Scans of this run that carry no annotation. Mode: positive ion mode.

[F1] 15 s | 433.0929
365.106 100
203.052 57
185.042 20
366.111 12
204.060 4
367.114 4

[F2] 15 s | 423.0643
365.105 100
203.052 55
185.043 19
366.108 13
204.056 3
367.113 2

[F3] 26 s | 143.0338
113.030 100
112.022 36
126.035 27
114.033 5
70.997 4
127.038 3
99.027 3
99.046 2

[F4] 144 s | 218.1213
159.048 100
115.021 62
87.026 15
116.025 8
160.051 4
161.043 4

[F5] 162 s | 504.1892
283.064 100
445.117 41
284.067 21
504.190 18
446.121 12
447.124 5
285.057 5
342.140 3

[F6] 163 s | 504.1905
283.063 100
445.116 38
284.067 21
504.193 20
446.118 9
285.065 6
447.113 3
167.072 3
239.037 3
211.041 3
207.011 2

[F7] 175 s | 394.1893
237.149 100
314.235 78
296.222 70
255.160 41
238.152 14
151.113 12
297.226 10
315.237 9
149.097 9
237.113 6
256.162 6
314.173 3
149.129 2
150.102 2
316.248 2

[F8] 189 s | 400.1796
255.067 100
256.071 16
400.181 14
183.065 10
198.031 6

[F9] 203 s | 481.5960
225.077 100
222.086 85
221.083 83
223.087 65
224.088 19
177.056 16
181.049 15
178.057 10
179.058 10
226.079 9
145.025 7
146.032 7
419.163 4
421.149 4
478.231 4
420.164 4

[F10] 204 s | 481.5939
225.076 100
181.049 18
221.082 14
223.086 14
222.087 13
226.076 10
211.092 5

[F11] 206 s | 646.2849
195.065 100
646.289 23
587.209 13
588.216 9
196.070 9
151.041 6
644.018 4

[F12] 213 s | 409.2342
167.070 100
184.096 12
409.232 11
306.133 9
168.074 9
125.060 4
351.166 4
185.090 3

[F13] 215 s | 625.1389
622.028 100
623.031 20
540.005 12
477.988 5
558.016 4
287.055 4
475.995 3
393.971 2
455.987 2

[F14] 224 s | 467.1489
146.060 100
174.054 14
147.063 10
192.065 10
303.042 6
361.102 5
251.098 4

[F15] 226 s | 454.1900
111.044 100
454.187 34
251.092 22
451.158 13
309.079 12
199.045 11
112.047 9
252.094 8
207.058 7
83.052 6
311.169 6
333.080 6
208.065 6
307.063 5

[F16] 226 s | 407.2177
251.091 100
348.144 19
252.094 14
348.092 5
207.064 4
175.039 4
208.068 3
349.155 3

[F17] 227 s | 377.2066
167.070 100
316.117 15
168.073 14
377.207 9
276.095 5
277.095 3
192.073 2
212.064 2
244.097 2
317.037 2
232.110 2
272.091 2
191.074 2

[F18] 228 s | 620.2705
381.134 100
561.196 55
540.005 49
382.138 25
477.990 22
558.017 19
562.200 18
620.271 17
475.994 11
455.986 10
393.970 9
415.972 7
383.143 6
413.980 6
369.134 6
541.009 5
399.144 5
331.955 5

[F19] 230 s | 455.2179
396.145 100
298.107 40
204.067 28
397.147 28
251.091 20
219.067 17
146.061 15
453.176 15
263.094 11
167.069 10
455.218 9
160.076 7
252.095 5
299.113 5
207.064 4
160.040 4
191.064 4
147.063 3

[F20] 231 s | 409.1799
152.070 100
246.112 72
409.178 46
173.060 30
348.090 24
205.087 20
247.116 17
108.044 16
167.070 16
214.086 15
350.101 11
153.076 10
174.065 9
145.064 8
263.036 7
306.077 7
349.096 7
225.076 6

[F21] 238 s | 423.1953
166.086 100
260.129 62
423.196 45
217.086 23
228.101 15
189.091 10
364.120 10
122.060 10
187.076 9
167.090 9
320.096 9
261.130 8
229.108 7
168.082 6
225.077 6
200.107 6
167.070 5
219.103 4

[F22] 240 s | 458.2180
381.133 100
399.144 47
382.137 28
369.133 24
400.149 12
309.112 8
366.109 7
370.136 6
458.216 5
277.085 5
294.087 4
383.141 4
291.102 3
277.123 2
290.093 2
401.150 2
245.097 2
137.059 2

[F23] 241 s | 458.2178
381.134 100
399.144 35
369.133 28
382.138 25
309.112 11
400.147 9
366.111 8
370.137 7
277.087 6
349.108 5
294.088 4
291.100 4
290.094 4
383.140 3
245.096 3
458.216 3
137.060 3
305.081 3

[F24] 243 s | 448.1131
287.056 100
149.025 11
288.057 10
279.037 7
237.026 4
448.116 4
394.118 4
445.181 3
261.024 3
219.020 3
150.029 3
367.087 2

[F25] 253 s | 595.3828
289.216 100
290.222 23
433.333 22
161.132 20
271.204 11
253.196 10
115.075 7
145.050 6
147.119 5
434.329 4
283.241 4
127.041 4
215.181 4

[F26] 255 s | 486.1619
311.173 100
252.100 35
312.179 18
251.087 10
146.061 8
209.080 7
167.069 7
310.170 7
486.166 5
180.079 4
137.058 3
253.098 3
111.046 3
174.052 3

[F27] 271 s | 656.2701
195.065 100
207.065 55
656.270 19
147.044 16
179.070 15
597.197 14
403.139 12
196.068 11
151.039 8
208.068 6
175.038 5
598.200 5
404.143 3
119.050 3

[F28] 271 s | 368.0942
135.044 100
177.007 16
237.028 16
136.047 14
219.019 13
158.998 12
98.976 11
251.091 11
203.023 10
161.012 9
142.999 8
177.055 8
116.985 6
203.069 6
201.006 6
218.082 6
137.058 6
363.056 5

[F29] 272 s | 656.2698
195.065 100
207.065 51
656.270 16
147.044 14
179.069 13
403.140 11
597.197 10
196.069 9
151.039 8
208.068 5
175.038 5
598.199 5
119.048 3
404.142 3

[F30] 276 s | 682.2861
221.081 100
207.065 29
682.286 16
623.213 14
222.084 13
179.070 12
147.044 9
624.216 6
403.139 4
177.054 4
208.068 3
175.039 3

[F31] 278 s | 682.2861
221.080 100
207.065 34
682.285 16
623.213 16
222.085 15
179.072 12
147.042 9
624.213 8
177.053 5
403.138 3
208.070 3
175.041 3

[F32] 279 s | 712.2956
251.091 100
207.065 19
712.296 16
252.094 14
179.070 6
653.222 5
403.137 4
147.044 4
175.039 2
208.070 2

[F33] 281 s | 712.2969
251.091 100
207.064 20
252.095 15
712.299 10
179.070 8
177.055 6
403.136 5
147.046 5
175.040 4
653.219 3

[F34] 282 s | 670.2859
195.066 100
207.065 45
193.086 28
670.283 24
622.030 17
196.068 14
611.211 11
151.038 10
177.055 6
208.069 6
165.093 4
612.215 4
417.153 4
194.089 3
175.038 3
162.065 3
271.059 2
623.029 2

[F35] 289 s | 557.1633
557.162 100
325.090 75
326.094 15
135.043 10
293.174 10
162.031 4
237.023 3
395.107 2
137.055 2
327.095 2
284.130 2
294.171 2

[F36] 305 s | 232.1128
232.112 100
135.043 19
135.080 14
154.064 10
173.060 7
129.068 7
185.062 7
155.064 6
186.066 6
128.063 5
115.055 5
117.069 5
217.094 4

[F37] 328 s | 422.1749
422.176 100
316.133 40
286.123 18
314.118 17
107.050 11
317.139 11
298.121 10
328.133 7
222.089 6
196.074 5
315.120 5
147.044 5
302.116 4
361.205 4
300.139 4
299.129 4
194.095 3
169.087 3

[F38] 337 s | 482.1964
482.197 100
137.060 38
346.143 34
316.134 17
344.126 10
332.127 10
347.148 7
317.137 6
196.074 6
177.056 5
302.116 5
345.136 5
208.074 5
303.119 4
222.090 4
138.062 4
328.128 4
331.121 4

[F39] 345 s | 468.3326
211.096 100
183.065 16
155.070 14
212.099 11
468.334 10
123.043 10
140.046 3

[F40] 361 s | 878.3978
308.126 100
309.129 19
326.136 15
456.691 5
593.262 4
457.192 3
327.139 3
590.253 2
590.755 2
310.131 2

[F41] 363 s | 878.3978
308.126 100
309.129 18
326.136 13
593.262 3
327.139 3
310.131 2

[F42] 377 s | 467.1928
184.074 100
177.054 14
467.192 13
125.001 8
135.042 5
145.029 4
185.078 4
147.041 3

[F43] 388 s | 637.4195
330.206 100
331.207 29
473.199 28
336.159 24
314.175 20
635.250 19
177.055 17
315.175 15
335.218 14
286.990 10
137.061 7
337.165 7
316.994 7
474.203 6
329.206 6
333.199 6
337.207 5

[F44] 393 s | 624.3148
622.029 100
312.160 76
227.070 41
313.162 14
540.006 10
112.076 9
228.074 6
199.075 5
169.064 5
477.990 4
558.018 4
197.059 3

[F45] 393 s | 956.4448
334.142 100
335.145 22
352.151 15
336.153 6
353.155 3

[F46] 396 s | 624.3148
622.029 100
312.159 69
227.070 40
112.076 15
313.163 15
540.007 10
228.074 6
169.065 5
199.075 5
477.990 4
558.016 4
164.107 3
197.060 3
475.995 2
314.164 2

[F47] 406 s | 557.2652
155.010 100
313.275 32
98.984 17
201.055 13
286.142 13
473.194 11
260.128 11
239.238 10
472.173 9
272.125 9
147.043 8
314.277 8
175.038 6
109.102 6
393.237 5
373.107 5
474.209 5
273.128 5

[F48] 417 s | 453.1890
193.086 100
313.274 51
165.091 15
194.088 14
314.276 12
133.065 12
282.279 8
150.066 6
178.098 6
118.044 5
161.058 5
124.052 4
105.071 4
135.080 4
393.165 3
151.073 2
155.009 2
163.076 2

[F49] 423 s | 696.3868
257.151 100
357.204 92
362.173 87
358.207 63
258.155 48
359.210 36
275.162 22
363.176 22
363.253 15
259.157 13
276.165 11
354.203 10
123.042 9
360.212 4
217.158 3
277.169 3
201.114 3
364.252 3

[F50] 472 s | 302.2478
302.247 100
91.055 13
136.050 5

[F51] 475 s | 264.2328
264.233 100
81.035 14
179.141 13
138.091 12
112.076 11
236.240 9
152.109 8
164.106 8
84.082 7
95.049 6
86.099 6
124.110 6
95.084 4
81.072 4

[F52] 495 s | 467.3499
467.351 100
215.143 6

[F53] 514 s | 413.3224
413.324 100
135.045 43
161.060 6
339.194 5
411.271 5
131.050 4

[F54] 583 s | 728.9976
728.997 100
184.075 10
727.479 7

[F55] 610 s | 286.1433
201.055 100
135.043 39
171.045 21
115.054 19
143.048 18
202.058 17
228.896 16
173.059 13
286.146 12
238.878 9
115.964 7
116.057 7
210.884 6
172.047 5
118.962 5
230.896 5
233.906 5
203.062 5

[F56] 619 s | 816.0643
816.061 100
184.074 84
814.550 16
679.460 7
505.333 6
185.078 6
117.094 4
389.248 3
621.414 3
737.504 3
186.123 3
563.363 2

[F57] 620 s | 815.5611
815.557 100
184.073 60
186.125 4
447.292 4
185.076 4
621.422 3
795.542 3
563.373 2
505.343 2
737.503 2

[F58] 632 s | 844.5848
844.580 100
184.074 17
621.419 6
447.288 5
679.467 3
273.188 3
737.508 3
563.381 3
331.211 3
389.242 2
117.090 2
505.333 2
233.174 2
255.160 2
115.074 2
738.495 2
795.534 2

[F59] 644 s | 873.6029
873.599 100
737.505 5
447.293 4
389.252 4
117.092 3
853.585 3
505.334 3
186.121 3
563.389 2
175.135 2
577.505 2
157.105 2
157.122 2
621.430 2
679.433 2

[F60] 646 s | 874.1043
874.101 100
872.584 7
389.253 6
117.092 6
563.372 6
853.590 5
679.459 5
621.421 4
447.303 3
795.542 3

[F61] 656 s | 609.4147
609.410 100
310.305 8
280.261 8
607.391 6
409.273 6
327.337 5

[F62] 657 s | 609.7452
609.747 100
438.286 9
351.232 6
505.337 5
563.377 5

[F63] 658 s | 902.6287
902.623 100
117.094 7
563.381 6
389.250 5
505.336 5
621.413 5
737.506 4
157.102 3
157.124 3
447.283 3
795.546 2
577.516 2
215.152 2
175.132 2
853.576 2

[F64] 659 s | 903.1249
903.124 100
389.245 5
621.403 5
901.602 4
679.456 4
505.334 4
215.142 3
157.101 3
622.423 3
795.551 3
738.497 3
99.080 3
186.124 3
159.137 3
603.531 3
578.522 3
563.379 3
680.455 3

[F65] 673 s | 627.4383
624.033 100
380.241 20
621.417 19
447.298 17
625.039 16
389.245 15
624.370 13
99.081 13

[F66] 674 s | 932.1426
932.142 100
930.617 52
577.522 11
603.532 9
578.517 6
621.422 6
505.329 4
117.090 4
679.460 4
186.124 3
649.403 3
737.501 3
929.668 3
591.367 3
604.536 3
795.548 3
681.464 3
157.103 2

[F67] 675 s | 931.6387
931.638 100
577.514 16
603.533 11
649.421 6
707.454 5
578.508 5
591.374 4
604.539 4
117.091 4
853.585 4
823.546 4
417.253 4
200.120 4
765.481 4
928.137 3
563.380 3
533.330 3
929.130 3

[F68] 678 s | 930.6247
930.616 100
577.521 16
603.530 9
649.409 6
578.522 6
707.454 5
117.089 5
200.122 5
604.541 4
229.138 4
534.337 4
157.124 4
579.525 4
881.575 4
175.138 4
87.043 4
591.372 4
928.141 4

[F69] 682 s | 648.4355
648.444 100
496.331 9
621.414 8
447.295 7
563.377 6
438.287 5
467.306 5
380.255 5
331.217 5

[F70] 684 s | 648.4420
648.440 100
409.265 5
505.337 4
467.301 4
429.286 3
496.334 3

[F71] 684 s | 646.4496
447.293 100
621.418 85
409.267 67
644.117 53
438.284 52
643.767 50
643.428 50
563.383 49
467.320 47
371.233 43

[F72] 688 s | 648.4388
648.438 100
380.247 5
447.292 5
467.310 4
438.284 3
409.768 3
342.222 3
331.220 3
409.269 3
389.252 3
646.464 3
505.337 2
467.807 2

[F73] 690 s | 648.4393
648.440 100
646.462 7
447.297 5
505.328 4
438.788 4
563.361 4
264.269 4
621.419 4
371.238 4
467.301 3
438.284 3
645.565 3

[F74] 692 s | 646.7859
438.278 100

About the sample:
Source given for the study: food metagenome
Acquired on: maXis
Preparation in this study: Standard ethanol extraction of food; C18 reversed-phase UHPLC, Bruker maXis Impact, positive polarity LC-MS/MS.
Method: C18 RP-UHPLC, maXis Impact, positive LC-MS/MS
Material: Crackers_NS_as_to_sweet_or_nonsweet
Extract: ethanol
Study: GFOP - Food - Plate13 complex
